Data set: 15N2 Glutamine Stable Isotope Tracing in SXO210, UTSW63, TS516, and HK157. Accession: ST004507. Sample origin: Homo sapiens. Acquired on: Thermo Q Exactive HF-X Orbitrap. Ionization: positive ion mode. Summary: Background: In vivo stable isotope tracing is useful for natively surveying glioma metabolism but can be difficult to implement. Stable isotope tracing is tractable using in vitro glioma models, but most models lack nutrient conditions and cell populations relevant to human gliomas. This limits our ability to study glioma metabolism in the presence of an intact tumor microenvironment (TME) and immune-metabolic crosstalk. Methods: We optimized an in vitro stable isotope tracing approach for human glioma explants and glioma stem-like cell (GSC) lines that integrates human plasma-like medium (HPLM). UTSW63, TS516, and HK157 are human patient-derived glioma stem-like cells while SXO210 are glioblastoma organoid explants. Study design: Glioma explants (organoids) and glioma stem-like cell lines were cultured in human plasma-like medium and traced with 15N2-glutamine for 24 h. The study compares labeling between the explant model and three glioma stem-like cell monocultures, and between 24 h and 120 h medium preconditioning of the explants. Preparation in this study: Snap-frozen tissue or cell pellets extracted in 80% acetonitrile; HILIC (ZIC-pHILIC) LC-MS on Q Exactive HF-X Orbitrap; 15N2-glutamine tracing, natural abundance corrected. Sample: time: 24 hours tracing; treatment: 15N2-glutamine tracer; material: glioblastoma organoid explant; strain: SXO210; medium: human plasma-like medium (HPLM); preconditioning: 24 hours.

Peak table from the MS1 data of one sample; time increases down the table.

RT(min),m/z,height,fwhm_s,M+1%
1.55,167.106,3.0e5,16,-
1.55,269.040,2.6e5,23,-
1.55,378.265,2.3e5,11,-
1.55,484.786,2.3e5,17,-
1.55,356.206,2.1e5,22,-
1.55,725.554,1.9e5,18,-
1.55,651.532,1.7e5,23,-
1.55,273.261,1.7e5,14,-
1.55,590.388,1.5e5,24,-
1.55,513.789,1.5e5,15,-
1.55,93.070,1.3e5,10,-
1.57,146.117,2.7e5,11,-
1.57,454.387,2.4e5,17,-
1.57,212.100,2.0e5,7,-
1.57,759.635,1.7e5,15,-
1.59,132.080,4.0e5,10,-
1.59,414.214,2.8e5,18,-
1.59,838.557,2.2e5,23,-
1.59,106.065,2.1e5,18,-
1.61,675.541,4.2e5,18,45
1.61,245.081,2.2e5,15,-
1.61,369.383,1.9e5,15,-
1.61,382.315,1.8e5,8,-
1.61,456.403,1.7e5,14,-
1.61,399.325,1.6e5,10,-
1.61,416.299,1.4e5,7,-
1.61,110.071,1.4e5,15,-
1.61,644.491,1.1e5,10,-
1.63,354.408,7.3e5,27,37
1.63,448.340,2.2e5,13,-
1.63,769.556,1.7e5,13,-
1.63,97.039,1.4e5,13,-
1.65,225.281,4.5e5,14,-
1.65,299.051,3.2e5,11,-
1.65,813.544,1.7e5,16,-
1.65,335.124,1.7e5,14,-
1.65,447.200,1.5e5,8,-
1.67,133.085,4.3e5,13,-
1.67,836.541,3.8e5,26,-
1.67,272.149,2.2e5,17,-
